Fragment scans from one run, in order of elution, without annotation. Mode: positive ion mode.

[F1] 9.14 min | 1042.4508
158.9679:26 184.2298:13 226.8988:13 226.9525:100 259.9253:12 284.9076:11 362.9256:23 430.9127:53 566.8961:17 736.8375:14

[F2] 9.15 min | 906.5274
158.9636:17 221.0869:15 226.9506:100 239.1087:11 242.9233:15 294.9424:16 321.1875:11 362.9240:25 430.9041:18 904.6390:11

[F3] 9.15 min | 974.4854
152.0013:11 158.9643:22 226.9510:100 227.9481:27 294.9455:22 362.9250:27 430.9090:41 497.7762:11 516.0403:12 702.8531:11

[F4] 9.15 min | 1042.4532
204.2444:16 226.9503:100 294.9406:18 362.9237:38 373.1119:12 430.9123:31 439.1626:11 498.9061:25 634.4136:13 702.9025:17

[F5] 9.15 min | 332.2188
132.0309:19 186.1252:15 200.1380:24 239.1504:17 240.2683:100 241.2696:22 243.0381:11 304.2145:9

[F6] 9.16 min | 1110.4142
226.9540:100 362.9306:42 378.8970:39 430.9080:32 444.2490:24 469.3356:27 498.9020:23 566.8634:30 566.8983:32 763.4475:30

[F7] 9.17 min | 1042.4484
218.0952:34 226.9478:98 227.9537:45 242.9192:37 282.9537:36 362.9290:35 363.1395:36 430.9083:100 498.8956:39 912.3129:39

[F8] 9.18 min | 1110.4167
158.9597:17 226.9490:100 333.8495:17 362.9209:31 364.9281:20 470.3425:19 524.8141:17 770.8688:18 786.8099:23 951.6837:19

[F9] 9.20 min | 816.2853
147.9520:53 231.0955:54 277.1025:65 287.0936:100 324.1029:51 433.2863:51 522.2045:52 756.5147:62 757.5867:59 814.6586:49

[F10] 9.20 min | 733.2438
142.8356:88 226.9471:100 235.0974:94 239.0936:67 248.2020:69 322.8606:69 618.3657:69 622.3563:82 671.3936:69 674.4811:73

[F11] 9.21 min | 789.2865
133.1531:87 187.0839:90 281.0918:88 443.8312:100 449.3073:100 674.4966:87 678.4929:96 741.4202:88 752.9101:83 787.0496:98

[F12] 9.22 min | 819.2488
158.0971:63 169.0980:65 228.1405:55 243.9410:57 260.1807:55 282.0945:70 287.0939:100 328.8254:56 416.8215:58 816.5298:75

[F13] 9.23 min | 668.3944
216.9215:43 242.9287:46 283.2632:100 284.1809:43 284.2548:58 311.2897:83 364.8605:43 584.0250:50 601.3273:58 664.5180:46

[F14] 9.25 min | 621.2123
129.9960:39 226.9522:100 252.8837:36 274.1317:38 309.3270:37 325.8650:41 595.9699:65 617.8272:41 619.0414:53 619.3816:49

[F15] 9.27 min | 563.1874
156.1162:94 173.0783:100 177.1156:87 281.2893:89 289.0835:74 353.2299:85 372.2767:72 377.1774:85 561.3541:79 561.3965:83

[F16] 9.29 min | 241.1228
106.0666:31 123.0765:39 123.1184:100 134.0714:51 167.0750:34 223.1240:51 228.8505:39

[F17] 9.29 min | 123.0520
106.0654:48 107.0745:100 121.0875:54

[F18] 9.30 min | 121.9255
106.0636:91 107.0698:100

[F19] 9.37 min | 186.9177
100.9626:37 102.9719:30 116.9482:29 116.9696:100 118.9666:91 119.9762:31 126.9672:28 144.0710:27 156.0817:32 159.0874:33

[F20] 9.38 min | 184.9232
98.9652:78 114.9571:41 116.9718:100 118.9475:66 118.9626:46 126.9844:43 128.9562:43 136.9816:50 148.9613:46 154.0666:49

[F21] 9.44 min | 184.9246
97.9694:36 98.9613:35 99.9707:34 101.9511:89 114.9519:37 116.0008:37 116.9699:100 117.9317:34 126.9663:75 144.0781:41

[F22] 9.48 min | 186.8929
98.9704:43 100.9563:100 116.9707:50 118.9477:42 128.0477:44 145.9261:52 148.9640:51 159.0950:51 170.0703:44 171.0919:43

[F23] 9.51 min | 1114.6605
178.0179:11 194.0347:100 195.0390:12 196.0316:31 205.0187:13 373.8733:22 661.8085:10 716.2837:10 801.3791:18 866.4980:16

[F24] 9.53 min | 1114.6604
176.9678:13 189.9953:12 194.0328:100 195.0433:12 196.0306:35 196.0648:13 197.0392:18 234.9887:15 366.1436:12 782.5316:11

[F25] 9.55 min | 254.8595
115.0510:81 142.9218:48 167.9123:88 168.9248:55 178.9509:63 183.9103:100 185.9267:44 199.9292:68 201.9198:63 225.1384:48

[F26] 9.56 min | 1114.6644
105.1034:14 121.9926:11 133.1421:10 151.0137:12 168.9998:12 189.0880:12 194.0343:100 195.0360:14 196.0339:49 351.7433:10

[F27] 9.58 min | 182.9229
97.9689:100 99.9388:25 107.0405:25 111.9447:29 112.9557:26 116.9761:27 141.9605:42 157.0728:25 160.0804:29 181.0845:28

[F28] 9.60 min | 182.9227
97.9681:100 98.1364:42 100.9320:36 113.9667:52 116.9675:44 118.9323:35 131.9643:36 141.9588:47 148.9759:35 158.0972:36

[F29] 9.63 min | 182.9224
95.9717:29 97.9688:100 100.9344:58 112.9527:31 113.9620:27 118.9403:28 120.9485:37 126.9687:23 145.8970:24 155.0613:24

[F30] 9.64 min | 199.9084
106.9933:44 113.9629:100 117.9382:39 120.9561:76 128.9465:77 138.9631:39 141.9575:41 148.9736:42 156.9767:41 176.9863:43

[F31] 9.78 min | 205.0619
97.9866:46 113.9606:53 120.9507:100 128.9273:42 128.9545:38 131.9757:38 168.9170:27 185.9239:37 196.9238:40 198.9426:43

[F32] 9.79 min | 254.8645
103.9558:37 133.9125:41 165.9015:36 167.9148:61 171.9414:40 183.9076:100 193.9050:36 195.9112:36 198.9266:39 224.1391:43

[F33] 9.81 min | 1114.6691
152.9818:17 177.0075:15 178.0231:18 180.9321:14 194.0336:100 195.0422:19 196.0352:41 842.8746:16 909.8057:23 1038.9335:14

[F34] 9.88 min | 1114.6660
107.9652:12 192.0199:19 194.0325:100 195.0378:15 196.0303:55 197.0443:18 441.2544:19 553.6818:14 750.2295:15 876.6454:13

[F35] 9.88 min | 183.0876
101.9506:45 101.9647:46 112.9538:37 113.9608:57 132.9036:37 133.0757:47 141.9565:100 168.0854:32

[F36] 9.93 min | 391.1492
96.9021:61 131.0901:56 149.0222:100 198.9652:33 200.2052:15 225.9395:47 233.8944:55 328.9593:41 332.1472:15 343.1846:28

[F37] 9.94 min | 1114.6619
194.0345:100 195.0370:21 195.1015:19 196.0352:23 212.0018:15 688.6790:13 831.6724:12 901.4972:18 910.9578:18 920.5945:12

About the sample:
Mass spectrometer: maXis
Study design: Spectral library of NIH Natural Product Library compounds, each acquired as a single pure compound at 10 µM in methanol by LC-MS/MS. There is no biological comparison; the runs serve as reference spectra.
Sample: method: Bruker maXis qTOF, positive ESI, C18 reversed phase LC-MS/MS; run type: standard; material: natural product library compound MLS001158244
Dataset: NIH Natural Products Library
